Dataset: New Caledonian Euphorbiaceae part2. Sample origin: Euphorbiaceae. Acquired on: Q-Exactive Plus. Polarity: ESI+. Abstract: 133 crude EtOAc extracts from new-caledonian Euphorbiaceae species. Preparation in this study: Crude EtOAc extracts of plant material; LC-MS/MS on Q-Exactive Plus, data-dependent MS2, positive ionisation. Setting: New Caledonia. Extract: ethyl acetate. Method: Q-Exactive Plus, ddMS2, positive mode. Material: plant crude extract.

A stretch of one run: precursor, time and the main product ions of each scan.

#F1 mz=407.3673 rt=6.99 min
95.0859 (100), 109.1015 (51), 81.0704 (42), 121.1014 (39), 107.0859 (38), 189.1638 (36), 135.1169 (33), 161.1325 (31), 203.1794 (31), 407.3679 (31), 149.1325 (30), 137.1325 (28), 123.1170 (27), 147.1171 (26), 163.1480 (26), 215.1795 (25), 257.2260 (25), 119.0856 (24), 217.1953 (20), 191.1796 (20), 201.1638 (20), 133.1013 (20)

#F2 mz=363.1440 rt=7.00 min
193.0860 (100), 97.0652 (99), 177.0911 (97), 221.0805 (96), 137.0597 (78), 163.0752 (75), 155.0699 (70), 271.1327 (68), 299.1283 (68), 213.0915 (63), 175.0756 (61), 253.1225 (57), 95.0496 (53), 153.0548 (52), 109.0650 (52), 205.0861 (52), 225.1272 (51), 185.0959 (50), 203.0705 (50), 69.0341 (50), 281.1174 (44), 81.0703 (43)

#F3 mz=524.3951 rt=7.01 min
81.0704 (100), 93.0703 (88), 107.0860 (63), 95.0861 (62), 69.0706 (60), 105.0704 (57), 119.0861 (44), 109.1017 (41), 67.0548 (41), 79.0547 (41), 121.1014 (34), 55.0549 (27), 147.1170 (27), 133.1013 (24), 91.0547 (24), 159.1172 (22), 83.0862 (20), 131.0855 (20), 135.1170 (11), 157.1024 (8), 57.0706 (8), 145.1008 (8)

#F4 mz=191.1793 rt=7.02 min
191.1799 (100), 121.1016 (82), 95.0861 (76), 135.1172 (66), 107.0861 (43), 109.1017 (38), 69.0707 (24), 93.0705 (24), 149.1328 (17), 83.0861 (15), 81.0705 (13), 97.1017 (10), 55.0550 (8), 123.1173 (7), 135.0810 (6), 64.0577 (6), 133.1017 (5), 136.1201 (5), 67.0551 (4), 79.0550 (4), 122.1050 (4), 145.1017 (3)

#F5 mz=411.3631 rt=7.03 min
95.0859 (100), 163.1481 (84), 107.0859 (65), 121.1014 (59), 149.1324 (55), 109.1015 (50), 189.1637 (48), 81.0704 (43), 135.1169 (43), 203.1793 (32), 177.1638 (29), 161.1324 (28), 119.0857 (27), 175.1481 (27), 133.1013 (27), 93.0703 (25), 123.1169 (23), 147.1168 (23), 187.1482 (18), 191.1796 (18), 105.0700 (14), 411.3622 (12)

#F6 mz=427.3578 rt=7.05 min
137.1327 (100), 95.0861 (96), 81.0705 (75), 109.1016 (54), 123.1171 (53), 201.1642 (31), 187.1486 (18), 161.1328 (17), 69.0706 (16), 203.1797 (16), 83.0861 (15), 121.1015 (15), 149.1327 (14), 135.1172 (13), 57.0707 (13), 107.0859 (13), 163.1483 (11), 229.1951 (9), 67.0550 (9), 147.1170 (9), 133.1014 (8), 189.1640 (8)

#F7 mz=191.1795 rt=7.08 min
191.1794 (100), 121.1014 (82), 95.0859 (74), 135.1169 (71), 107.0858 (41), 109.1015 (39), 69.0705 (27), 93.0702 (23), 149.1325 (17), 83.0861 (16), 81.0704 (15), 135.0804 (11), 97.1015 (10), 173.0959 (8), 123.1169 (7), 133.1011 (7), 55.0549 (7), 79.0544 (7), 145.1011 (6), 163.1116 (5), 67.0548 (5), 136.1198 (5)

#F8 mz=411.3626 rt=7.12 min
95.0860 (100), 109.1015 (68), 121.1014 (67), 107.0860 (60), 81.0704 (56), 135.1170 (55), 163.1482 (52), 189.1638 (49), 229.1951 (48), 327.0784 (43), 149.1326 (42), 119.0857 (38), 161.1326 (36), 123.1171 (35), 133.1013 (33), 215.1795 (31), 147.1169 (31), 175.1483 (29), 187.1483 (28), 177.1640 (27), 173.1325 (24), 203.1797 (23)

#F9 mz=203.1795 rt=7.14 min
203.1794 (100), 147.1168 (62), 133.1013 (58), 95.0859 (48), 107.0858 (37), 109.1015 (36), 119.0857 (35), 105.0702 (34), 161.1325 (29), 81.0704 (23), 121.1014 (21), 93.0702 (17), 175.1485 (12), 69.0705 (12), 84.9601 (10), 91.0547 (9), 135.1169 (8), 123.1171 (7), 145.1013 (7), 67.0548 (6), 148.1200 (6), 55.0549 (5)

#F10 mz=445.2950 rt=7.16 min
57.0706 (100), 95.0859 (56), 71.0861 (54), 85.1016 (37), 109.1013 (31), 81.0704 (22), 67.0548 (15), 83.0860 (14), 69.0705 (8), 55.0549 (8), 123.1168 (8), 97.1014 (6), 121.1014 (6), 96.0892 (5), 93.0700 (5), 135.1167 (4), 107.0858 (4), 147.1168 (4), 149.1323 (4), 110.1046 (3), 119.0858 (3), 133.1011 (3)

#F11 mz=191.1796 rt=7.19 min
191.1795 (100), 121.1015 (79), 95.0860 (76), 135.1170 (68), 107.0860 (43), 109.1016 (41), 69.0706 (28), 135.0808 (23), 93.0704 (21), 149.1326 (18), 83.0861 (18), 81.0705 (16), 173.0964 (14), 163.1117 (12), 97.1017 (10), 64.0239 (10), 145.1011 (8), 133.1017 (7), 173.1327 (7), 123.1171 (6), 176.0830 (6), 55.0549 (6)

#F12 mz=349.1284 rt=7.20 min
187.0754 (100), 159.0803 (48), 145.1011 (48), 173.0960 (43), 149.0961 (38), 143.0856 (37), 201.0909 (36), 128.0620 (33), 131.0855 (30), 105.0702 (26), 119.0858 (25), 173.0602 (23), 64.0543 (22), 113.0236 (22), 161.0965 (22), 183.0801 (21), 147.0804 (21), 127.0389 (19), 121.1014 (19), 155.0857 (19), 133.1012 (18), 171.0803 (17)

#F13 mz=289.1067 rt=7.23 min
147.0440 (100), 165.0545 (69), 197.0958 (29), 225.0908 (20), 243.1010 (17), 215.1063 (16), 169.1010 (16), 109.0649 (15), 119.0492 (14), 137.0596 (13), 201.0908 (11), 97.0651 (10), 173.0959 (10), 183.0805 (8), 95.0495 (8), 229.0854 (8), 199.1112 (7), 211.0756 (7), 187.1115 (7), 125.0596 (6), 169.0645 (5), 289.1090 (5)

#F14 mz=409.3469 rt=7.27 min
95.0860 (100), 81.0704 (57), 137.1325 (55), 109.1016 (53), 121.1014 (40), 135.1169 (40), 107.0859 (34), 99.0808 (32), 123.1171 (30), 147.1169 (26), 187.1481 (25), 69.0705 (24), 119.0858 (23), 161.1326 (23), 133.1013 (23), 149.1325 (22), 173.1326 (21), 177.1639 (20), 203.1796 (19), 145.1013 (19), 159.1169 (18), 189.1636 (18)

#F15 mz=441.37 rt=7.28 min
133.1012 (100), 95.0860 (91), 109.1015 (72), 135.1170 (56), 81.0704 (54), 121.1013 (52), 107.0859 (47), 123.1170 (42), 201.1639 (40), 159.1168 (40), 175.1480 (39), 137.1326 (36), 147.1170 (35), 119.0857 (33), 173.1326 (32), 191.1794 (32), 203.1795 (32), 189.1640 (31), 149.1325 (30), 161.1325 (30), 187.1480 (28), 215.1790 (28)

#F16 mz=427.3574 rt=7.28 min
95.0860 (100), 135.1169 (77), 109.1015 (75), 135.0807 (73), 121.1014 (69), 191.1794 (61), 107.0859 (55), 163.1118 (47), 163.1481 (46), 205.1587 (45), 149.1326 (44), 81.0704 (42), 123.1168 (42), 133.1013 (41), 161.1323 (41), 119.0858 (37), 219.1744 (35), 203.1795 (34), 147.1169 (33), 93.0704 (26), 177.1637 (26), 201.1641 (25)

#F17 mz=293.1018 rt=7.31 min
155.0703 (100), 111.0442 (40), 69.0341 (37), 123.0442 (31), 109.0652 (30), 139.0391 (29), 97.0652 (29), 95.0496 (27), 142.0777 (24), 201.0910 (21), 125.0599 (19), 137.0596 (18), 159.0808 (18), 105.0702 (17), 81.0702 (16), 169.0495 (15), 93.0702 (15), 145.1008 (14), 173.0960 (13), 121.0650 (13), 149.0958 (11), 191.1063 (11)

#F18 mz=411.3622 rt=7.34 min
95.0860 (100), 109.1016 (60), 177.1638 (59), 149.1324 (58), 203.1795 (56), 175.1482 (54), 121.1014 (52), 81.0705 (52), 163.1481 (51), 135.1169 (51), 107.0859 (49), 189.1639 (46), 161.1325 (40), 215.1793 (33), 147.1169 (33), 133.1014 (33), 187.1480 (30), 119.0858 (29), 123.1169 (28), 191.1795 (27), 393.3514 (26), 201.1641 (25)

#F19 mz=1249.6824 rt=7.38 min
643.3451 (100), 415.1360 (48), 629.3293 (37), 644.3483 (18), 383.1098 (15), 371.1460 (8), 630.3326 (6), 416.1394 (5), 433.1466 (4), 599.3550 (3), 429.1519 (2)

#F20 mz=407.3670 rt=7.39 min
95.0859 (100), 407.3675 (76), 149.1325 (66), 81.0704 (65), 109.1014 (64), 137.1325 (62), 163.1479 (58), 107.0858 (50), 121.1013 (49), 175.1481 (45), 123.1169 (42), 177.1637 (42), 161.1324 (41), 135.1169 (35), 187.1481 (33), 201.1637 (32), 189.1636 (32), 269.2263 (31), 119.0857 (30), 257.2266 (28), 159.1166 (28), 69.0704 (28)

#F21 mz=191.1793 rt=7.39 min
191.1794 (100), 121.1013 (59), 95.0859 (57), 135.1168 (51), 107.0858 (29), 109.1014 (26), 69.0705 (21), 93.0703 (16), 149.1324 (13), 83.0860 (10), 81.0704 (9), 97.1016 (8), 55.0550 (6), 123.1169 (6), 122.1044 (3), 136.1199 (3), 67.0549 (3), 79.0547 (3), 111.1171 (3), 96.0893 (3), 57.0705 (2), 163.1479 (2)

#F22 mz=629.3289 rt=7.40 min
629.3290 (100), 89.0601 (59), 429.1523 (21), 385.1614 (15), 133.0857 (13), 585.3383 (6), 447.1596 (5), 553.3129 (4), 597.2960 (4), 145.1528 (3), 333.8731 (3), 353.1297 (3)

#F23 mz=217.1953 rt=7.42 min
217.1955 (100), 109.1017 (69), 147.1171 (64), 161.1328 (61), 95.0861 (57), 133.1014 (41), 107.0860 (40), 121.1016 (37), 119.0860 (35), 105.0705 (28), 123.1172 (28), 81.0706 (23), 175.1485 (21), 135.1171 (16), 159.1171 (14), 69.0706 (13), 93.0704 (12), 189.1641 (12), 67.0550 (9), 83.0861 (9), 55.0550 (8), 149.1328 (7)

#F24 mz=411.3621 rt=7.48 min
95.0859 (100), 109.1015 (58), 121.1013 (52), 81.0704 (51), 135.1168 (41), 189.1637 (39), 175.1481 (36), 149.1326 (36), 107.0858 (36), 161.1326 (35), 147.1168 (33), 133.1012 (32), 137.1325 (30), 203.1792 (29), 119.0858 (29), 123.1170 (26), 163.1476 (24), 191.1792 (21), 187.1475 (21), 69.0705 (20), 93.0702 (20), 159.1172 (19)

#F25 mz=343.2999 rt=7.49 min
161.1328 (100), 95.0861 (92), 325.2892 (69), 187.1484 (52), 173.1326 (50), 109.1016 (48), 229.1953 (45), 81.0705 (42), 215.1799 (34), 107.0860 (33), 119.0860 (32), 159.1169 (32), 123.1171 (31), 121.1014 (30), 175.1483 (28), 147.1171 (27), 133.1015 (25), 201.1639 (25), 135.1172 (24), 189.1638 (21), 69.0706 (20), 163.1485 (20)

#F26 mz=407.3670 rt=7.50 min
95.0859 (100), 109.1014 (73), 123.1170 (55), 81.0703 (53), 121.1013 (45), 107.0858 (43), 161.1322 (42), 137.1324 (37), 187.1479 (36), 175.1482 (33), 135.1169 (33), 69.0704 (32), 201.1634 (30), 407.3670 (30), 147.1168 (29), 119.0856 (29), 203.1791 (29), 189.1639 (29), 133.1012 (28), 149.1324 (26), 159.1168 (26), 173.1321 (25)

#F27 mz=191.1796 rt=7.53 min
191.1795 (100), 121.1014 (99), 95.0860 (80), 135.1169 (75), 107.0859 (50), 109.1015 (44), 69.0705 (31), 93.0703 (30), 149.1326 (20), 83.0861 (20), 81.0705 (15), 97.1016 (15), 55.0549 (9), 123.1170 (8), 67.0549 (5), 122.1047 (5), 57.0706 (5), 79.0548 (4), 136.1202 (4), 96.0892 (4), 163.1481 (4), 133.1013 (3)

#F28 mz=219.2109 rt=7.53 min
109.1014 (100), 123.1170 (71), 95.0859 (69), 149.1325 (54), 163.1481 (47), 107.0858 (41), 69.0705 (40), 121.1013 (36), 135.1168 (34), 81.0704 (32), 219.2106 (30), 93.0703 (21), 83.0860 (17), 97.1016 (15), 67.0548 (14), 137.1325 (13), 55.0549 (10), 111.1171 (9), 64.0174 (9), 177.1636 (8), 57.0706 (7), 110.1046 (7)

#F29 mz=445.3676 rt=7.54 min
165.0909 (100), 69.0704 (20), 83.0860 (12), 163.1114 (10), 205.1218 (9), 191.1065 (9), 95.0859 (8), 55.0549 (8), 177.0909 (8), 149.0960 (8), 97.1015 (8), 81.0703 (8), 109.1013 (6), 57.0706 (6), 203.1065 (5), 166.0943 (5), 175.1116 (4), 111.1170 (3), 137.0959 (3), 123.1169 (3), 219.1383 (3), 189.0911 (3)

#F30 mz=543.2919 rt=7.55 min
543.2916 (100), 64.0193 (21), 315.0840 (10), 64.0229 (4), 95.0860 (2), 126.9963 (2), 421.4115 (2), 261.8555 (2), 99.0052 (1), 534.2548 (1), 231.9297 (1)

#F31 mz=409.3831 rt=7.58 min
95.0858 (100), 109.1014 (90), 137.1324 (53), 81.0704 (43), 123.1168 (40), 121.1013 (38), 149.1322 (32), 135.1167 (30), 163.1478 (29), 107.0858 (29), 409.3821 (24), 257.2256 (22), 161.1324 (22), 189.1637 (21), 64.0478 (19), 191.1790 (19), 203.1792 (19), 69.0704 (18), 119.0857 (17), 147.1166 (15), 133.1012 (15), 177.1633 (13)

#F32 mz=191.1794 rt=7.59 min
191.1794 (100), 121.1014 (92), 95.0860 (79), 135.1169 (72), 107.0858 (49), 109.1015 (45), 69.0705 (28), 93.0703 (27), 83.0861 (22), 81.0704 (20), 149.1325 (20), 97.1016 (15), 173.1325 (10), 135.0808 (10), 64.0643 (9), 55.0549 (9), 119.0857 (9), 131.0858 (8), 123.1171 (8), 145.1011 (7), 133.1013 (7), 163.1113 (7)

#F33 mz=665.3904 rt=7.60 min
359.1123 (100), 57.0706 (97), 71.0862 (85), 95.0860 (69), 147.0805 (67), 81.0704 (65), 213.0910 (57), 97.0653 (55), 85.1017 (51), 185.0963 (50), 137.0597 (49), 125.0600 (46), 161.0960 (46), 67.0549 (46), 69.0706 (43), 197.0960 (42), 177.0547 (41), 189.0544 (40), 215.1068 (39), 95.0497 (38), 121.0650 (38), 109.0651 (38)

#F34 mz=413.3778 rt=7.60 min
95.0859 (100), 149.1325 (87), 163.1481 (72), 177.1637 (64), 109.1015 (62), 121.1013 (53), 81.0704 (52), 135.1169 (49), 107.0858 (46), 123.1170 (35), 191.1793 (27), 203.1793 (27), 93.0703 (26), 189.1639 (21), 147.1168 (20), 69.0705 (19), 175.1481 (17), 161.1324 (17), 133.1013 (17), 57.0342 (16), 83.0861 (15), 119.0856 (14)

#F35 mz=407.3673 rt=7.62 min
95.0859 (100), 109.1014 (71), 81.0703 (59), 121.1012 (52), 107.0858 (43), 135.1167 (43), 123.1170 (42), 159.1167 (41), 187.1479 (39), 407.3674 (38), 69.0704 (37), 175.1479 (36), 161.1323 (35), 119.0857 (35), 201.1636 (34), 133.1012 (33), 137.1324 (33), 189.1635 (32), 163.1480 (32), 149.1324 (32), 147.1168 (32), 173.1323 (24)

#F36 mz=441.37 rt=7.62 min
95.0859 (100), 109.1014 (69), 81.0704 (53), 121.1013 (51), 135.1168 (50), 107.0858 (48), 123.1169 (40), 137.1325 (37), 119.0857 (37), 191.1794 (34), 147.1167 (31), 133.1012 (30), 149.1323 (29), 189.1637 (28), 69.0705 (28), 161.1325 (27), 163.1481 (25), 175.1482 (24), 93.0702 (21), 159.1166 (20), 201.1636 (19), 173.1324 (19)

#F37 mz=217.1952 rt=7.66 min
217.1950 (100), 109.1015 (84), 95.0859 (65), 161.1325 (55), 121.1014 (53), 147.1168 (44), 133.1013 (42), 107.0859 (38), 119.0857 (36), 159.1168 (28), 123.1171 (28), 81.0704 (23), 175.1481 (22), 105.0702 (20), 135.1168 (18), 69.0705 (14), 93.0703 (13), 157.1010 (11), 67.0549 (10), 83.0860 (10), 199.1479 (10), 143.0856 (8)

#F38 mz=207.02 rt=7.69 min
115.9643 (100), 133.9747 (19), 135.1169 (13), 189.1637 (11), 107.0858 (5), 133.1012 (5), 147.1168 (4), 119.0857 (4), 95.0860 (3), 116.9732 (3), 184.0013 (3), 109.1012 (2), 81.0704 (2), 123.1173 (2)

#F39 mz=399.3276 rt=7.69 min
95.0859 (100), 109.1014 (87), 121.1013 (64), 107.0858 (59), 135.1169 (50), 81.0704 (49), 123.1169 (41), 149.1324 (39), 147.1168 (38), 137.1325 (33), 163.1482 (26), 177.1638 (26), 69.0704 (25), 93.0702 (24), 85.0653 (23), 205.1948 (21), 161.1324 (21), 119.0855 (20), 133.1010 (20), 193.1220 (18), 175.1479 (16), 83.0859 (15)

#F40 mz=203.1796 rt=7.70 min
203.1796 (100), 147.1169 (58), 95.0859 (41), 133.1013 (40), 119.0858 (38), 109.1015 (34), 105.0702 (30), 161.1326 (23), 107.0859 (21), 121.1014 (16), 81.0704 (15), 145.1013 (11), 69.0705 (10), 161.0823 (9), 93.0702 (9), 175.1480 (9), 91.0544 (8), 102.0916 (6), 83.0860 (5), 55.0548 (5), 111.9685 (5), 135.1171 (5)

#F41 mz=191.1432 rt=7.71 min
121.1014 (100), 107.0859 (90), 173.1325 (84), 95.0860 (77), 135.1169 (76), 119.0858 (72), 131.0856 (67), 135.0806 (65), 109.1015 (47), 191.1431 (47), 145.1012 (47), 93.0703 (45), 81.0704 (33), 149.1326 (31), 133.1013 (29), 69.0705 (26), 163.1114 (23), 83.0860 (20), 105.0702 (20), 173.0963 (19), 63.9455 (18), 149.0824 (17)

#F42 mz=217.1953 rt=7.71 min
109.1015 (100), 217.1951 (98), 161.1324 (74), 95.0859 (71), 119.0857 (51), 107.0858 (50), 147.1170 (50), 159.1169 (44), 121.1014 (41), 133.1011 (35), 81.0704 (35), 123.1171 (31), 105.0701 (28), 69.0705 (22), 175.1478 (19), 93.0704 (17), 135.1169 (16), 67.0548 (14), 157.1013 (13), 199.1483 (12), 83.0861 (10), 189.1635 (10)

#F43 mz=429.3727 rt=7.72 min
125.0963 (100), 153.1274 (100), 135.1169 (76), 95.0859 (50), 121.1014 (47), 311.2943 (38), 109.1016 (36), 107.0859 (33), 429.3729 (31), 177.1640 (28), 81.0704 (28), 163.1481 (23), 123.1171 (21), 83.0860 (20), 149.1327 (19), 97.0651 (16), 93.0704 (16), 69.0706 (15), 133.1015 (14), 57.0707 (14), 147.1170 (13), 175.1482 (12)

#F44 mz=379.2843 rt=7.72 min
179.1067 (100), 133.1013 (54), 161.0962 (50), 107.0859 (43), 135.1170 (22), 93.0704 (19), 121.0651 (12), 105.0703 (6), 180.1100 (5), 57.0706 (5), 151.1115 (4), 119.0858 (4), 109.1016 (4), 137.0599 (4), 197.1177 (4), 91.0547 (3), 123.0443 (3), 95.0860 (3), 95.0495 (3), 81.0704 (3), 71.0861 (2), 123.1171 (2)

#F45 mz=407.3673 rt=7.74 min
95.0859 (100), 109.1014 (78), 81.0704 (62), 121.1013 (51), 107.0858 (50), 161.1324 (45), 135.1168 (45), 147.1167 (39), 123.1169 (39), 119.0857 (38), 69.0705 (38), 407.3666 (38), 149.1324 (36), 133.1012 (36), 159.1169 (35), 189.1636 (34), 187.1481 (33), 175.1479 (32), 201.1638 (31), 203.1793 (31), 137.1325 (30), 173.1324 (26)

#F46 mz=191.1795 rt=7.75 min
191.1795 (100), 121.1014 (73), 95.0860 (67), 135.1169 (61), 107.0859 (39), 109.1015 (33), 69.0705 (26), 93.0703 (21), 149.1325 (16), 83.0860 (14), 81.0704 (11), 135.0806 (10), 97.1015 (9), 55.0549 (7), 123.1170 (7), 163.1118 (6), 63.9193 (6), 173.0965 (6), 122.1045 (4), 145.1016 (4), 176.0832 (4), 133.1016 (4)

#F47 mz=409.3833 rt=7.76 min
95.0859 (100), 109.1015 (88), 149.1325 (53), 81.0704 (52), 121.1013 (49), 123.1170 (48), 107.0859 (43), 135.1168 (41), 191.1793 (37), 137.1326 (35), 69.0705 (33), 163.1481 (29), 161.1324 (27), 203.1795 (23), 147.1169 (23), 119.0857 (21), 93.0702 (20), 133.1011 (19), 189.1636 (19), 83.0860 (18), 257.2259 (18), 175.1482 (17)

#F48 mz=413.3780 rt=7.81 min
95.0859 (100), 149.1325 (89), 163.1481 (77), 109.1015 (68), 177.1638 (65), 121.1014 (59), 81.0704 (54), 135.1169 (51), 107.0859 (47), 123.1170 (37), 203.1794 (28), 93.0703 (27), 191.1793 (27), 189.1638 (21), 147.1169 (21), 175.1481 (19), 69.0705 (19), 133.1013 (17), 161.1325 (16), 137.1325 (16), 57.0342 (14), 119.0857 (14)

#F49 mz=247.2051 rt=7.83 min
229.1958 (100), 123.0810 (89), 95.0862 (70), 175.1487 (60), 247.2064 (51), 173.1331 (50), 109.1018 (41), 159.1174 (40), 121.1017 (37), 107.0862 (37), 81.0707 (33), 119.0862 (29), 133.1017 (25), 135.1174 (25), 123.1173 (19), 93.0706 (19), 149.1329 (18), 137.0967 (17), 145.1016 (16), 163.1488 (16), 69.0707 (14), 111.0812 (13)

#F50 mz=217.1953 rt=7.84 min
217.1952 (100), 109.1015 (65), 161.1326 (61), 95.0860 (56), 147.1168 (55), 107.0859 (46), 121.1014 (46), 133.1013 (33), 119.0857 (32), 81.0704 (27), 105.0703 (27), 123.1170 (25), 159.1170 (25), 135.1169 (21), 175.1484 (20), 93.0703 (20), 69.0705 (16), 67.0549 (10), 160.1203 (10), 189.1640 (9), 199.1483 (9), 149.1328 (8)

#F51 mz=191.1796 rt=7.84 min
191.1795 (100), 121.1014 (92), 95.0860 (83), 135.1169 (72), 107.0859 (54), 109.1015 (38), 93.0704 (28), 69.0705 (26), 149.1325 (23), 81.0704 (22), 135.0806 (21), 83.0860 (19), 97.1016 (13), 173.0961 (11), 163.1115 (11), 55.0549 (10), 133.1011 (9), 149.0822 (9), 123.1170 (8), 145.1017 (8), 176.0833 (7), 173.1324 (7)

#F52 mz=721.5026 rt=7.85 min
285.1831 (100), 217.1201 (73), 353.2455 (45), 229.1204 (39), 721.5075 (36), 80.0238 (18), 191.1043 (13), 329.2092 (7), 286.1857 (6), 297.1828 (6), 165.0894 (6), 245.1505 (6), 231.1360 (6), 259.1664 (6), 261.1458 (6), 147.0777 (5), 385.2356 (5), 148.0860 (5), 301.1762 (5), 369.2396 (5), 81.0705 (5), 95.0864 (5)

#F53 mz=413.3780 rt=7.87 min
95.0860 (100), 149.1326 (83), 163.1483 (65), 109.1015 (64), 177.1640 (56), 81.0705 (53), 121.1015 (53), 107.0859 (50), 135.1169 (50), 123.1170 (33), 203.1797 (27), 191.1797 (27), 93.0705 (26), 147.1170 (23), 189.1639 (21), 175.1483 (19), 69.0705 (17), 133.1013 (16), 161.1327 (15), 119.0858 (14), 97.1017 (13), 57.0342 (13)

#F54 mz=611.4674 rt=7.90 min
283.2631 (100), 95.0860 (64), 81.0705 (62), 93.0703 (49), 67.0549 (44), 133.1013 (35), 107.0859 (35), 119.0858 (34), 121.1015 (33), 109.1015 (32), 159.1168 (32), 135.1169 (30), 147.1169 (29), 145.1012 (29), 105.0702 (27), 311.2943 (27), 69.0705 (25), 79.0548 (25), 161.1325 (24), 284.2666 (22), 173.1324 (22), 171.1169 (20)

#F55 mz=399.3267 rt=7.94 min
95.0859 (100), 109.1013 (97), 81.0703 (86), 107.0857 (74), 93.0702 (60), 121.1012 (59), 69.0704 (48), 147.1166 (48), 161.1322 (41), 149.1325 (40), 135.1166 (38), 119.0855 (37), 133.1011 (37), 159.1166 (36), 145.1011 (35), 105.0701 (34), 123.1168 (29), 311.2936 (27), 83.0860 (26), 173.1324 (25), 67.0548 (24), 175.1483 (24)

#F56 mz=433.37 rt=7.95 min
151.0752 (100), 191.1064 (21), 150.0674 (18), 152.0788 (11), 205.1223 (4), 192.1097 (4), 177.0907 (4), 95.0859 (3), 164.0832 (3), 175.0751 (2), 81.0701 (2), 69.0703 (2), 109.1013 (2), 414.3487 (2)

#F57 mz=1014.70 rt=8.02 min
1014.6992 (100), 1013.6964 (95)

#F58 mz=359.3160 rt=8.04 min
57.0707 (100), 71.0863 (86), 95.0861 (51), 85.1018 (47), 81.0705 (33), 109.1017 (32), 83.0863 (24), 97.1017 (23), 69.0706 (21), 67.0549 (18), 123.1171 (11), 55.0549 (11), 57.0342 (9), 111.1175 (7), 229.7977 (3), 89.0605 (3), 93.0706 (3)

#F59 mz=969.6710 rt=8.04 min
969.6706 (100)

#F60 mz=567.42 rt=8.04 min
119.0859 (100), 145.1014 (96), 133.1015 (75), 157.1014 (59), 105.0703 (58), 93.0705 (54), 121.1015 (50), 107.0860 (49), 159.1172 (49), 81.0705 (45), 131.0858 (44), 171.1171 (40), 173.1327 (37), 95.0861 (36), 183.1172 (35), 197.1328 (34), 143.0858 (32), 209.1328 (32), 147.1170 (32), 109.1018 (28), 185.1328 (27), 169.1016 (23)
